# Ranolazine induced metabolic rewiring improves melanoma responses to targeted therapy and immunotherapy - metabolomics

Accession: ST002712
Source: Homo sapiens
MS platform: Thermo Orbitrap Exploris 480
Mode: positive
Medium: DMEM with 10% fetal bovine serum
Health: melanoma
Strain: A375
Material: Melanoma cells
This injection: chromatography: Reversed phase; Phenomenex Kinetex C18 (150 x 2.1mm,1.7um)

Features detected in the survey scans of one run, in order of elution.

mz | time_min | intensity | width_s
440.358 | 2.14 | 7.5e4 | 4
728.559 | 2.14 | 6.8e4 | 8
129.102 | 2.14 | 6.7e4 | 11
283.190 | 2.14 | 6.4e4 | 5
612.182 | 2.14 | 6.2e4 | 12
311.222 | 2.14 | 6.2e4 | 8
406.758 | 2.14 | 5.7e4 | 2
433.265 | 2.14 | 5.3e4 | 2
773.023 | 2.14 | 4.9e4 | 3
87.092 | 2.15 | 7.7e5 | 1
140.082 | 2.15 | 7.1e5 | 3
126.103 | 2.15 | 6.5e5 | 1
111.092 | 2.15 | 6.5e5 | 1
128.118 | 2.15 | 6.4e5 | 1
327.008 | 2.15 | 6.2e5 | 1
329.005 | 2.15 | 5.3e5 | 1
101.071 | 2.15 | 4.9e5 | 1
198.185 | 2.15 | 4.6e5 | 2
74.060 | 2.15 | 4.4e5 | 22
522.356 | 2.15 | 3.3e5 | 4
97.076 | 2.15 | 3.2e5 | 1
153.114 | 2.15 | 2.9e5 | 1
112.087 | 2.15 | 2.8e5 | 1
311.185 | 2.15 | 2.5e5 | 1
103.087 | 2.15 | 2.3e5 | 1
299.183 | 2.15 | 1.9e5 | 2
99.092 | 2.15 | 1.8e5 | 2
294.227 | 2.15 | 1.7e5 | 5
331.002 | 2.15 | 1.7e5 | 1
421.266 | 2.15 | 1.6e5 | 17
72.081 | 2.15 | 1.4e5 | 1
277.201 | 2.15 | 1.4e5 | 3
399.740 | 2.15 | 1.1e5 | 8
117.066 | 2.15 | 1.1e5 | 4
100.039 | 2.15 | 1.1e5 | 5
129.066 | 2.15 | 1.0e5 | 4
140.118 | 2.15 | 8.9e4 | 2
114.103 | 2.15 | 8.5e4 | 2
788.046 | 2.15 | 8.4e4 | 9
86.060 | 2.15 | 8.3e4 | 6
343.267 | 2.15 | 8.2e4 | 5
760.549 | 2.15 | 7.9e4 | 3
242.211 | 2.15 | 6.9e4 | 2
759.040 | 2.15 | 6.4e4 | 2
820.621 | 2.15 | 6.1e4 | 9
356.294 | 2.15 | 5.8e4 | 4
484.385 | 2.15 | 5.7e4 | 5
175.131 | 2.15 | 5.5e4 | 27
156.102 | 2.15 | 4.3e4 | 7
691.547 | 2.15 | 4.2e4 | 3
408.258 | 2.15 | 4.4e5 | 17
155.129 | 2.15 | 2.2e5 | 5
800.552 | 2.15 | 1.0e5 | 3
773.529 | 2.15 | 1.0e5 | 6
500.277 | 2.15 | 7.9e4 | 2
177.113 | 2.15 | 5.7e4 | 3
100.112 | 2.16 | 2.4e5 | 32
384.322 | 2.16 | 8.7e4 | 1
299.222 | 2.16 | 5.0e4 | 2
394.242 | 2.16 | 2.0e5 | 14
401.747 | 2.16 | 6.1e4 | 2
602.273 | 2.16 | 5.5e4 | 2
779.530 | 2.16 | 5.0e4 | 3
259.154 | 2.16 | 4.3e4 | 6
358.165 | 2.16 | 2.9e5 | 2
394.142 | 2.16 | 1.1e5 | 1
377.115 | 2.16 | 8.1e4 | 1
550.350 | 2.16 | 5.4e4 | 4
405.740 | 2.16 | 5.1e4 | 13
570.306 | 2.16 | 4.6e4 | 1
177.055 | 2.17 | 1.2e5 | 2
420.181 | 2.17 | 1.0e5 | 1
223.097 | 2.17 | 8.2e4 | 2
177.127 | 2.17 | 7.3e4 | 1
112.519 | 2.17 | 6.0e4 | 1
114.055 | 2.17 | 4.7e4 | 2
295.190 | 2.17 | 3.1e5 | 2
249.206 | 2.17 | 1.9e5 | 2
255.195 | 2.17 | 1.9e5 | 2
271.188 | 2.17 | 1.7e5 | 1
390.136 | 2.17 | 5.2e4 | 1
785.085 | 2.17 | 4.7e4 | 3
466.329 | 2.18 | 1.8e5 | 4
302.305 | 2.18 | 1.5e5 | 4
227.201 | 2.18 | 9.5e4 | 2
172.170 | 2.18 | 2.1e5 | 2
398.327 | 2.18 | 8.7e4 | 6
422.311 | 2.18 | 7.4e4 | 2
586.453 | 2.19 | 4.3e4 | 4
100.039 | 2.19 | 1.1e5 | 6
373.295 | 2.19 | 8.2e4 | 2
391.306 | 2.19 | 6.9e4 | 1
616.463 | 2.19 | 6.7e4 | 3
200.996 | 2.19 | 4.6e4 | 14
169.145 | 2.20 | 1.3e5 | 2
498.400 | 2.20 | 1.0e5 | 5
578.273 | 2.20 | 7.5e4 | 4
179.107 | 2.20 | 6.3e5 | 1
304.300 | 2.20 | 4.6e5 | 5
110.520 | 2.20 | 2.9e5 | 24
